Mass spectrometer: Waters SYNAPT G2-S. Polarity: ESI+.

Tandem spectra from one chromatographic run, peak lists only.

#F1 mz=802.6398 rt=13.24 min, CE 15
  110.0714:100
  120.0819:95
  129.1032:80
  677.9542:76
  727.3259:78
  728.7726:99
  760.2149:71
  789.5775:81
  797.3955:94
  800.6353:78

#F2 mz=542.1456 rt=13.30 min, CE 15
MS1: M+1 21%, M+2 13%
  100.0725:6
  106.8665:3
  118.1436:4
  130.9897:4
  155.1716:4
  218.8962:3
  321.0555:14
  321.0610:6
  422.1086:5
  542.1452:100

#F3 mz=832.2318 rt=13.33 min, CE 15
  221.0842:62
  266.9945:24
  281.0491:69
  282.0513:27
  341.0182:35
  355.0692:100
  356.0699:31
  357.0656:23
  757.3853:25
  764.9332:20

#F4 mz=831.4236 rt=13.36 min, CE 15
  221.0846:51
  267.0004:44
  281.0515:83
  341.0164:36
  355.0691:100
  356.0656:28
  356.0724:23
  415.0363:22
  811.9534:21
  822.0574:30

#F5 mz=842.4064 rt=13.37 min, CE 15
  129.1030:56
  664.2530:47
  667.8380:48
  776.8041:55
  791.5687:45
  813.6417:100
  816.1935:61
  822.7809:51
  835.4042:55
  842.4144:58

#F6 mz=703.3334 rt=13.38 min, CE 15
  129.1021:7
  243.1080:4
  244.0904:6
  315.1676:5
  443.2186:4
  460.2481:5
  571.2804:4
  645.8508:4
  686.3017:4
  703.3332:100

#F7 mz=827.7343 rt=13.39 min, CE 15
  110.0735:67
  120.0805:100
  129.1005:55
  722.1522:43
  723.7979:43
  750.0057:51
  760.2647:41
  804.3607:52
  805.4193:36
  807.4177:52

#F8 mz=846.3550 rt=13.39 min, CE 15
  110.0724:100
  129.1015:93
  743.4495:54
  790.8548:54
  795.7494:62
  804.9809:57
  806.9912:81
  807.2979:56
  816.0037:62
  842.8147:62

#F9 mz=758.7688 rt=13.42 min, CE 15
  129.1026:33
  130.0503:13
  147.0658:22
  221.0848:34
  227.0655:29
  245.0774:19
  281.0505:100
  282.0516:30
  341.0184:49
  355.0673:21

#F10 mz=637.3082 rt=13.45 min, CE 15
  129.1025:100
  139.0855:13
  180.1123:25
  213.0869:20
  226.1193:48
  234.1468:14
  432.2382:15
  544.1967:22
  632.3019:19
  637.3134:53

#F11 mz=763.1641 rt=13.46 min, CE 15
  110.0718:100
  129.1026:68
  130.1062:33
  155.0794:33
  423.6950:34
  605.8466:66
  646.1093:35
  729.3597:33
  729.6896:35
  737.3514:36

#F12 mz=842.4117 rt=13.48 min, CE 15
  110.0708:67
  129.1024:100
  136.0754:69
  235.1188:56
  659.3018:42
  670.1196:44
  720.5022:50
  820.1448:42
  826.6308:44
  840.6762:46
